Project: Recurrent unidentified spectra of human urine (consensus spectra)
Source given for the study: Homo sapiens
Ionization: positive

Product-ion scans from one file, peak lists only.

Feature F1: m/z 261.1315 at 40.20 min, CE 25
[261.1315, 100]

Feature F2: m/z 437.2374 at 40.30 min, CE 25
[80.9480, 4]
[90.9772, 7]
[220.9351, 12]
[232.9281, 2]
[246.8605, 3]
[288.9222, 4]
[344.9809, 2]
[390.7861, 3]
[391.7859, 2]
[437.2367, 100]

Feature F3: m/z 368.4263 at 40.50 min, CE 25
[90.9769, 2]
[220.9348, 1]
[276.8640, 1]
[368.4258, 100]

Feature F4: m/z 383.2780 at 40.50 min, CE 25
[90.9767, 2]
[159.0208, 4]
[184.8887, 2]
[314.8473, 4]
[318.8850, 2]
[319.8539, 3]
[327.0785, 4]
[336.8953, 7]
[360.0283, 2]
[383.2776, 100]

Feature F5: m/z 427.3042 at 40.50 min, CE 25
[80.9479, 5]
[82.9450, 2]
[90.9767, 4]
[107.9667, 3]
[178.2162, 2]
[220.9349, 7]
[246.8592, 3]
[324.3261, 4]
[340.1812, 8]
[427.3040, 100]

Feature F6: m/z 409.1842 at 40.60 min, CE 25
[69.0304, 6]
[80.9481, 8]
[90.9769, 10]
[212.9551, 6]
[338.9477, 6]
[344.8000, 18]
[345.7985, 7]
[362.8099, 7]
[386.8041, 6]
[409.1842, 100]

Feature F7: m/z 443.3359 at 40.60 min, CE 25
[80.9479, 3]
[90.9769, 7]
[115.1503, 1]
[173.9681, 2]
[254.1918, 2]
[345.9197, 2]
[360.3166, 2]
[366.2782, 2]
[396.7574, 4]
[443.3353, 100]

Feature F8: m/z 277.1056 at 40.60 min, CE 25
[135.9266, 10]
[145.0176, 7]
[153.9371, 12]
[163.0282, 27]
[189.0439, 38]
[207.0545, 33]
[233.0702, 64]
[251.0807, 12]
[253.8630, 29]
[277.1068, 100]

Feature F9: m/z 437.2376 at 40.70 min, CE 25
[67.0838, 2]
[80.9479, 3]
[90.9768, 3]
[104.9991, 2]
[188.8073, 2]
[220.9353, 9]
[225.2429, 2]
[288.9220, 3]
[412.0028, 2]
[437.2365, 100]

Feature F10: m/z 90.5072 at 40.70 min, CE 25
[55.0418, 11]
[56.9651, 81]
[57.9351, 100]
[60.0446, 25]
[61.0398, 8]
[74.9379, 16]
[75.9356, 13]
[84.9460, 24]
[86.0184, 21]
[88.0234, 11]

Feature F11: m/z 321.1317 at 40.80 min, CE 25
[184.8897, 7]
[189.0444, 6]
[207.0550, 6]
[233.0703, 23]
[256.8454, 17]
[257.8439, 9]
[274.8564, 15]
[275.8550, 8]
[277.0967, 28]
[321.1324, 100]

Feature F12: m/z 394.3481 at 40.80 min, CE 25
[323.2570, 1]
[330.8203, 1]
[332.8167, 1]
[348.7870, 1]
[394.3476, 100]

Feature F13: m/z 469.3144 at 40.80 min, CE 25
[80.9479, 3]
[126.8981, 1]
[137.8526, 2]
[287.1752, 3]
[297.3199, 2]
[443.9772, 2]
[469.3143, 100]

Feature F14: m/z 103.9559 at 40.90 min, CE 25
[60.9580, 5]
[62.9293, 100]

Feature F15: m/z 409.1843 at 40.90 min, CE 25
[80.9480, 6]
[90.9769, 6]
[175.1130, 4]
[282.8008, 5]
[316.8011, 5]
[334.8131, 6]
[344.7996, 14]
[345.7973, 7]
[362.8076, 5]
[409.1839, 100]

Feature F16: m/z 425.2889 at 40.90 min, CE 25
[425.2884, 100]

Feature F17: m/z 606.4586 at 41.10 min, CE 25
[89.0598, 4]
[133.0860, 7]
[307.2639, 100]

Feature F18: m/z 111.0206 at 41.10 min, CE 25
[78.9994, 18]
[88.0047, 100]
[91.0064, 7]
[98.9619, 5]
[100.0116, 13]

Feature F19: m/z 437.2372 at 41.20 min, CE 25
[90.9768, 3]
[129.0573, 2]
[145.8368, 2]
[211.0684, 2]
[211.9127, 2]
[220.9351, 14]
[245.1586, 2]
[288.9222, 4]
[341.0968, 2]
[437.2365, 100]

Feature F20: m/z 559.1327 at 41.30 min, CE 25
[54.0307, 2]
[81.9622, 3]
[178.2263, 4]
[220.9340, 4]
[230.0790, 3]
[252.1323, 2]
[260.9453, 2]
[267.2621, 2]
[547.6883, 2]
[559.1324, 100]

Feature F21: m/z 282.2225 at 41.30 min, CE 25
[89.0601, 1]
[134.0968, 1]
[211.1362, 1]
[282.2223, 100]

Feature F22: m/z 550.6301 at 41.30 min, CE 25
[550.6297, 100]

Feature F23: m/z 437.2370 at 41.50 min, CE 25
[60.0576, 2]
[90.9767, 4]
[99.8653, 1]
[178.2282, 5]
[220.9352, 13]
[236.0145, 2]
[278.9145, 2]
[288.9221, 2]
[382.2373, 2]
[437.2368, 100]

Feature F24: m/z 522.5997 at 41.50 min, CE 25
[58.9533, 2]
[80.9479, 2]
[90.9769, 3]
[99.0733, 2]
[133.0861, 2]
[214.8055, 2]
[251.9001, 2]
[341.0848, 2]
[458.1677, 2]
[522.5983, 100]

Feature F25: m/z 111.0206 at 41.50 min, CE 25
[88.0047, 40]
[91.0064, 5]
[95.0126, 3]
[97.0100, 18]
[100.0117, 66]
[107.0195, 4]
[111.0207, 100]

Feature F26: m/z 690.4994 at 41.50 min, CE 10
[549.4829, 100]
[690.5006, 27]

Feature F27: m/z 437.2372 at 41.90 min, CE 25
[90.9769, 2]
[115.0373, 2]
[178.2271, 2]
[220.9350, 4]
[286.2895, 2]
[317.0729, 2]
[332.1761, 2]
[414.0898, 2]
[427.1964, 2]
[437.2368, 100]

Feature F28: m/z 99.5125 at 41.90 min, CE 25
[57.9351, 100]
[58.9329, 32]

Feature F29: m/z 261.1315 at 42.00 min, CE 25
[261.1315, 100]

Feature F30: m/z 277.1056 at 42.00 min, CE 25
[163.0282, 17]
[181.0388, 12]
[204.0546, 12]
[207.0545, 57]
[230.0704, 23]
[233.0703, 27]
[251.0809, 50]
[271.8734, 13]
[274.0969, 22]
[277.1074, 100]

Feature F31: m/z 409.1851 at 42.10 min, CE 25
[80.9480, 6]
[90.9770, 9]
[108.8926, 4]
[198.9857, 4]
[315.0433, 4]
[334.8138, 5]
[344.8006, 11]
[345.7964, 5]
[362.8111, 5]
[409.1839, 100]

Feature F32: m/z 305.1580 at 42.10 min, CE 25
[305.1578, 100]

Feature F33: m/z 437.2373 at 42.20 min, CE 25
[80.9480, 4]
[89.9118, 3]
[90.9769, 4]
[91.0253, 3]
[220.9349, 9]
[323.2725, 3]
[342.4011, 3]
[360.2257, 3]
[405.9346, 3]
[437.2368, 100]

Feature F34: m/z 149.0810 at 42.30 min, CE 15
[67.0292, 100]

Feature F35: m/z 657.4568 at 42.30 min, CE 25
[71.0207, 5]
[139.0240, 5]
[145.8591, 5]
[234.9165, 5]
[346.6657, 5]
[488.8646, 5]
[517.1907, 5]
[602.1412, 5]
[628.0771, 5]
[657.4559, 100]

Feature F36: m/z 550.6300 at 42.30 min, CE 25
[52.9016, 2]
[69.0092, 2]
[86.0339, 2]
[126.8616, 2]
[152.9519, 2]
[248.1578, 2]
[314.8331, 2]
[437.8447, 2]
[495.2628, 2]
[550.6293, 100]

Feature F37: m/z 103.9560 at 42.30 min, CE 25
[60.9580, 8]
[62.9293, 100]
[103.9560, 4]

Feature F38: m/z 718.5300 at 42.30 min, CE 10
[577.5141, 100]
[718.5314, 34]

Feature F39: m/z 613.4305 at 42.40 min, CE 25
[78.9779, 2]
[137.9660, 2]
[178.2248, 3]
[191.9362, 2]
[277.9037, 2]
[428.2815, 2]
[438.9457, 2]
[560.2484, 2]
[587.3041, 2]
[613.4297, 100]

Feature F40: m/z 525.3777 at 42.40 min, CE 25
[76.0228, 1]
[90.9768, 2]
[108.9844, 1]
[152.1462, 2]
[179.9135, 1]
[426.9714, 2]
[442.8814, 1]
[458.0168, 1]
[469.3186, 1]
[525.3773, 100]

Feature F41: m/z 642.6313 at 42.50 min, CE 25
[279.2697, 3]
[335.3433, 9]
[492.5429, 3]
[543.5646, 3]
[549.7916, 3]
[551.4964, 3]
[554.0108, 3]
[563.5612, 3]
[609.8026, 3]
[642.6313, 100]

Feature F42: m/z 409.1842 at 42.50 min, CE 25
[80.9479, 7]
[90.9768, 7]
[220.9342, 3]
[256.8202, 3]
[316.8014, 3]
[318.7925, 3]
[334.8117, 6]
[344.7988, 7]
[345.7974, 4]
[409.1839, 100]

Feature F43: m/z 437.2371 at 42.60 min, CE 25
[80.9480, 3]
[82.1154, 2]
[82.9451, 3]
[90.9768, 6]
[217.7566, 3]
[220.9351, 11]
[240.0426, 3]
[288.9217, 3]
[317.0827, 2]
[437.2366, 100]

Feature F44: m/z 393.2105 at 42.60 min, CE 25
[90.9768, 1]
[393.2103, 100]

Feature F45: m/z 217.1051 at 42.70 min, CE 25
[152.9391, 2]
[170.9497, 1]
[175.9551, 1]
[217.1051, 100]

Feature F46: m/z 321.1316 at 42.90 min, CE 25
[189.0438, 10]
[207.0544, 8]
[233.0701, 45]
[251.0806, 10]
[256.8455, 25]
[257.8440, 11]
[274.8564, 24]
[275.8536, 14]
[277.0966, 52]
[321.1330, 100]

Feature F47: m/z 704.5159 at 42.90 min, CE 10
[563.4985, 100]
[592.5336, 5]
[704.5166, 23]

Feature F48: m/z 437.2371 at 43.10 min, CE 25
[80.9479, 3]
[82.9450, 1]
[90.9767, 3]
[107.9667, 1]
[178.2275, 4]
[220.9351, 8]
[232.9283, 2]
[288.9219, 2]
[390.7851, 1]
[437.2366, 100]

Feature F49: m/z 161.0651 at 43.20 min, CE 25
[78.9309, 29]
[96.9416, 35]
[104.0310, 22]
[114.9567, 29]
[117.0388, 23]
[119.0019, 20]
[119.9575, 99]
[126.0442, 84]
[139.0520, 100]
[161.0651, 45]

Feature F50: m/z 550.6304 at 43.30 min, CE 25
[97.0496, 2]
[178.2258, 4]
[196.1017, 2]
[224.0828, 2]
[345.0422, 2]
[381.7101, 2]
[416.3082, 2]
[452.3573, 2]
[511.9952, 2]
[550.6297, 100]

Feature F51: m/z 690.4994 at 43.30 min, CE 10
[549.4829, 100]
[690.5011, 29]

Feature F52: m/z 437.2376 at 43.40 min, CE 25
[80.9479, 3]
[90.9768, 5]
[220.9350, 10]
[234.7298, 2]
[246.8596, 2]
[288.9224, 2]
[301.9632, 2]
[377.7877, 2]
[416.9437, 2]
[437.2367, 100]

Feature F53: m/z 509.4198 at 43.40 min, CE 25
[90.9769, 7]
[147.0642, 5]
[178.2268, 16]
[182.2113, 5]
[240.9278, 5]
[246.0801, 6]
[297.7470, 5]
[355.7828, 4]
[445.7229, 7]
[509.4188, 100]

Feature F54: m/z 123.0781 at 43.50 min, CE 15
[82.0524, 100]

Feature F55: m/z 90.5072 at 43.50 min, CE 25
[55.0418, 13]
[56.9650, 75]
[57.9351, 100]
[60.0447, 24]
[74.9378, 14]
[75.9356, 12]
[84.9461, 22]
[86.0183, 20]
[88.0045, 12]
[88.0234, 7]

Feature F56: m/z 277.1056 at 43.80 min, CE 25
[135.9265, 7]
[145.0175, 11]
[153.9372, 8]
[163.0283, 40]
[189.0439, 51]
[207.0546, 43]
[233.0702, 91]
[251.0809, 18]
[253.8629, 18]
[277.1073, 100]

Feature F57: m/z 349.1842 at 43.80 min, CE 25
[349.1841, 100]

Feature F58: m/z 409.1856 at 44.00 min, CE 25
[80.9480, 9]
[90.9769, 6]
[107.9673, 6]
[178.2148, 7]
[291.1733, 6]
[334.8118, 5]
[344.8003, 11]
[347.2482, 6]
[403.7662, 6]
[409.1839, 100]

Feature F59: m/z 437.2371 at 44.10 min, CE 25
[78.8880, 2]
[80.9478, 2]
[90.9768, 4]
[116.8955, 2]
[175.9899, 2]
[220.9351, 9]
[246.8594, 2]
[288.9221, 2]
[355.0869, 2]
[437.2363, 100]

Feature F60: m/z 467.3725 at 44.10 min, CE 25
[80.9482, 3]
[102.1335, 3]
[107.9963, 3]
[109.8903, 3]
[157.0638, 3]
[227.7898, 2]
[285.2081, 3]
[389.0664, 3]
[421.8349, 3]
[467.3716, 100]

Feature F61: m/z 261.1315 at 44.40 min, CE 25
[261.1315, 100]

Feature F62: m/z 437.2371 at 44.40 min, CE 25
[80.9480, 1]
[90.9767, 4]
[214.9180, 1]
[220.9349, 9]
[288.9221, 3]
[437.2368, 100]

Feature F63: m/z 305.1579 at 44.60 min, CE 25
[305.1578, 100]

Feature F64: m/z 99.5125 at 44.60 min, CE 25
[57.9351, 100]
[58.9329, 37]

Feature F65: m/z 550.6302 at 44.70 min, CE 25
[550.6297, 100]

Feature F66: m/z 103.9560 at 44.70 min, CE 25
[60.9580, 12]
[62.9293, 100]

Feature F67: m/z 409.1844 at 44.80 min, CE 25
[80.9478, 6]
[90.9766, 7]
[107.9667, 3]
[220.9346, 4]
[264.1000, 3]
[334.8127, 4]
[344.7976, 7]
[345.7973, 5]
[362.8078, 4]
[409.1830, 100]

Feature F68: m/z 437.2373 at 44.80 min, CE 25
[80.9480, 2]
[90.9768, 4]
[193.8295, 2]
[220.9347, 12]
[232.9293, 2]
[246.8591, 2]
[288.9218, 2]
[346.7963, 2]
[372.8227, 2]
[437.2366, 100]

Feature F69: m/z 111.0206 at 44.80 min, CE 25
[88.0047, 42]
[91.0064, 6]
[97.0101, 13]
[100.0117, 79]
[107.0195, 4]
[111.0208, 100]

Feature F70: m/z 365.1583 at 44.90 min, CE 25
[80.9480, 2]
[90.9768, 1]
[220.9348, 1]
[321.1223, 1]
[331.8176, 1]
[332.8164, 1]
[341.8023, 1]
[342.8013, 1]
[359.8120, 1]
[365.1580, 100]

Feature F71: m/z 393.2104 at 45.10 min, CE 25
[90.9768, 1]
[393.2103, 100]

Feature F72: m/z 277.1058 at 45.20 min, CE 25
[119.0017, 8]
[145.0174, 7]
[163.0281, 40]
[189.0440, 49]
[207.0545, 42]
[233.0702, 100]
[251.0809, 20]
[253.8627, 16]
[259.1161, 8]
[277.1076, 95]

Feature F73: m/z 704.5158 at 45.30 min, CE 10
[563.4983, 100]
[592.5323, 5]
[704.5159, 22]

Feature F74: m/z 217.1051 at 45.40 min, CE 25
[134.9285, 1]
[152.9390, 3]
[170.9495, 1]
[175.9550, 1]
[217.1051, 100]

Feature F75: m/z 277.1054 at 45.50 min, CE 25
[163.0282, 20]
[181.0385, 12]
[204.0548, 15]
[207.0544, 63]
[230.0707, 23]
[233.0700, 31]
[251.0809, 61]
[271.8738, 9]
[274.0968, 22]
[277.1075, 100]

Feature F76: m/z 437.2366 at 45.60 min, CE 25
[90.9767, 4]
[216.2231, 2]
[220.9347, 13]
[246.8603, 2]
[288.9226, 3]
[289.2874, 2]
[292.9760, 2]
[372.7974, 2]
[413.2569, 2]
[437.2365, 100]

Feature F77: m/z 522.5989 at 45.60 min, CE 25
[90.9768, 1]
[178.2253, 1]
[522.5983, 100]

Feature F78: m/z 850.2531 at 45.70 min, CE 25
[91.0576, 6]
[223.0642, 17]
[281.0522, 13]
[285.0100, 11]
[299.0617, 19]
[341.0187, 13]
[355.0706, 100]
[359.0291, 29]
[371.1022, 17]
[429.0898, 20]

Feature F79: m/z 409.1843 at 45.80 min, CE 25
[80.9478, 5]
[90.9768, 6]
[218.9111, 5]
[220.9349, 5]
[229.7764, 5]
[280.8093, 5]
[344.7998, 17]
[345.7979, 8]
[386.7988, 6]
[409.1842, 100]

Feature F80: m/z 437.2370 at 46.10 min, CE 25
[90.9769, 2]
[178.2281, 2]
[214.9180, 5]
[220.9352, 4]
[232.9288, 6]
[372.7746, 3]
[373.7730, 5]
[385.7792, 2]
[390.7843, 2]
[437.2369, 100]

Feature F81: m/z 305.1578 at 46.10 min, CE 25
[84.9601, 1]
[253.8818, 1]
[259.8809, 1]
[282.8970, 1]
[305.1578, 100]

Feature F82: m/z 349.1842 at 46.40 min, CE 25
[349.1840, 100]

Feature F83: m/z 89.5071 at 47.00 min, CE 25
[55.9347, 10]
[71.9405, 7]
[72.9375, 94]
[77.9991, 8]
[84.0032, 9]
[87.0044, 100]

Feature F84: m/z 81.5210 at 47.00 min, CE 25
[56.9651, 100]
[70.0129, 6]
[79.0182, 12]

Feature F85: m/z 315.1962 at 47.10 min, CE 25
[187.1122, 100]
[223.9045, 20]
[233.8885, 14]
[241.9151, 9]
[251.8993, 43]
[264.8411, 13]
[269.1907, 19]
[269.9103, 20]
[282.8519, 9]
[315.1961, 70]

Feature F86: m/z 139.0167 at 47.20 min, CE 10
[56.9651, 100]
[97.9909, 7]
[98.9837, 6]
[113.9630, 7]

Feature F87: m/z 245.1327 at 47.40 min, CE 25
[117.0854, 12]
[167.1010, 4]
[176.9723, 6]
[203.9623, 4]
[206.8883, 12]
[216.8912, 5]
[221.9316, 8]
[224.8994, 5]
[227.1223, 30]
[245.1329, 100]

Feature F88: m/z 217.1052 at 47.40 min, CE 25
[74.0967, 2]
[114.9719, 2]
[118.0489, 1]
[134.9284, 1]
[152.9391, 3]
[176.9724, 2]
[193.9992, 1]
[194.9830, 1]
[217.1052, 100]

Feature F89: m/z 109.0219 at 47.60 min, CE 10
[70.9419, 6]
[74.9976, 19]
[77.0010, 14]
[77.9987, 11]
[86.0062, 100]
[87.0038, 81]
[88.9521, 5]
[95.0113, 9]
[96.0089, 8]
[98.0131, 6]

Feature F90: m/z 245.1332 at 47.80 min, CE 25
[117.0854, 11]
[155.9750, 3]
[181.0975, 3]
[216.8914, 3]
[221.9314, 3]
[221.9733, 6]
[224.8989, 4]
[227.1223, 29]
[234.9021, 8]
[245.1330, 100]

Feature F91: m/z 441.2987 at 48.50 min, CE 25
[143.8356, 3]
[246.0310, 3]
[287.0372, 3]
[305.2607, 3]
[315.1576, 7]
[350.7670, 3]
[356.4247, 3]
[422.8324, 3]
[434.3260, 4]
[441.2985, 100]

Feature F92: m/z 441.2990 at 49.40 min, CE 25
[84.8773, 3]
[107.0841, 2]
[116.1245, 2]
[310.9685, 2]
[315.1574, 6]
[389.3829, 2]
[391.3369, 2]
[393.3090, 3]
[398.6768, 2]
[441.2986, 100]

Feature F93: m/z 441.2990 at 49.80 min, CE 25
[105.1354, 2]
[107.1484, 2]
[162.0170, 2]
[168.8844, 2]
[299.7177, 2]
[315.1575, 7]
[320.8306, 2]
[394.8957, 2]
[415.0420, 2]
[441.2984, 100]

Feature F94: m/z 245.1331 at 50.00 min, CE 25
[84.9599, 2]
[117.0854, 12]
[181.0973, 3]
[186.9692, 3]
[199.1483, 1]
[216.8912, 15]
[220.9064, 3]
[227.1223, 31]
[234.9009, 5]
[245.1329, 100]

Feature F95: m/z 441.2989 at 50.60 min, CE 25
[64.0287, 3]
[78.0074, 3]
[96.8954, 2]
[225.2128, 2]
[269.7555, 2]
[315.1574, 6]
[324.7780, 2]
[349.7021, 2]
[387.7059, 2]
[441.2986, 100]

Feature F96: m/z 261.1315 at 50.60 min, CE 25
[84.9599, 2]
[120.0811, 1]
[189.1222, 1]
[217.1171, 2]
[217.9962, 1]
[219.9783, 1]
[237.9089, 2]
[237.9886, 2]
[243.1172, 1]
[261.1315, 100]

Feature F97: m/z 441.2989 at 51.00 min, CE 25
[96.9464, 3]
[154.2006, 3]
[177.0126, 3]
[178.2260, 4]
[244.7845, 3]
[291.2407, 3]
[315.1575, 10]
[353.7785, 3]
[391.3254, 3]
[441.2987, 100]

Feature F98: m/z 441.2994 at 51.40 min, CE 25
[52.0802, 3]
[103.9205, 3]
[114.1103, 3]
[315.1578, 8]
[437.5337, 3]
[441.2985, 100]

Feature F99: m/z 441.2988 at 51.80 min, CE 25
[61.0645, 2]
[82.9289, 2]
[121.1493, 2]
[136.8741, 2]
[315.1572, 3]
[366.9502, 2]
[383.7125, 2]
[416.8542, 2]
[422.2357, 2]
[441.2984, 100]

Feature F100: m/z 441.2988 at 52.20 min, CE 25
[54.0486, 2]
[67.9101, 2]
[83.0651, 2]
[86.9039, 2]
[178.2268, 3]
[189.9941, 2]
[257.1019, 2]
[315.1575, 7]
[364.3331, 2]
[441.2985, 100]

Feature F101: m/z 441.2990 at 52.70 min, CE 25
[64.0409, 3]
[81.9796, 3]
[160.0699, 3]
[190.0203, 3]
[267.0092, 3]
[278.2071, 3]
[280.2140, 3]
[315.1570, 7]
[326.1143, 4]
[441.2985, 100]

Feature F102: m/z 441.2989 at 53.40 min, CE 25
[60.0590, 1]
[66.0418, 2]
[215.1961, 2]
[243.2880, 3]
[282.2965, 2]
[313.9035, 2]
[315.1571, 3]
[336.8940, 3]
[412.3527, 2]
[441.2986, 100]

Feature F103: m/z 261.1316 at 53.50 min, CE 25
[84.9600, 2]
[217.1171, 1]
[218.9802, 1]
[219.9783, 1]
[237.8775, 1]
[237.9091, 1]
[237.9887, 1]
[238.8761, 1]
[243.1170, 1]
[261.1315, 100]

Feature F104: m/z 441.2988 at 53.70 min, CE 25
[65.9996, 3]
[77.8827, 3]
[127.1507, 3]
[294.8987, 3]
[306.1163, 3]
[315.1572, 6]
[389.8451, 3]
[411.2095, 3]
[418.2017, 3]
[441.2985, 100]

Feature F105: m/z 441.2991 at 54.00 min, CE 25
[58.0436, 3]
[70.9985, 2]
[95.8596, 2]
[177.9440, 3]
[286.3476, 3]
[315.1573, 5]
[408.7964, 4]
[415.8693, 3]
[426.9021, 2]
[441.2987, 100]

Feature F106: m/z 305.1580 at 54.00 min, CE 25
[84.9599, 1]
[95.0857, 1]
[253.8811, 3]
[259.2428, 5]
[259.8812, 1]
[281.9063, 1]
[305.1578, 100]

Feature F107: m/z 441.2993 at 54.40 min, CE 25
[50.9016, 3]
[70.9191, 3]
[118.9727, 3]
[178.2278, 3]
[212.8573, 3]
[315.1571, 8]
[352.7243, 3]
[391.8401, 3]
[422.8321, 4]
[441.2985, 100]

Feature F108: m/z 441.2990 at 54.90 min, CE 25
[108.0944, 3]
[143.1354, 3]
[172.9358, 3]
[237.0379, 3]
[262.3146, 3]
[294.7781, 3]
[315.0265, 3]
[315.1573, 7]
[360.7950, 2]
[441.2987, 100]

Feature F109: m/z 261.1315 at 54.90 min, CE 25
[84.9601, 2]
[217.1170, 1]
[226.8940, 1]
[236.9908, 1]
[237.9888, 2]
[243.1172, 1]
[253.9055, 1]
[255.8880, 1]
[256.8863, 1]
[261.1315, 100]

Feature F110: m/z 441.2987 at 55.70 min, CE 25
[62.0841, 2]
[98.0454, 3]
[167.9415, 3]
[267.9850, 2]
[315.0056, 3]
[315.1569, 6]
[419.7419, 3]
[441.2982, 100]

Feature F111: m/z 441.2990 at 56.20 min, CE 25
[133.1140, 3]
[243.1335, 4]
[300.3706, 3]
[315.1569, 11]
[320.7388, 3]
[343.3753, 3]
[368.3500, 3]
[405.4155, 3]
[421.3833, 3]
[441.2986, 100]

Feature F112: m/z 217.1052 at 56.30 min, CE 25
[74.0968, 1]
[155.0707, 1]
[193.9479, 1]
[194.9439, 1]
[217.1052, 100]

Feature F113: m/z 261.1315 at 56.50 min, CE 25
[84.9600, 2]
[189.1224, 1]
[217.1170, 1]
[217.9963, 1]
[226.8939, 1]
[237.9094, 1]
[237.9885, 2]
[253.9053, 1]
[256.8867, 1]
[261.1315, 100]
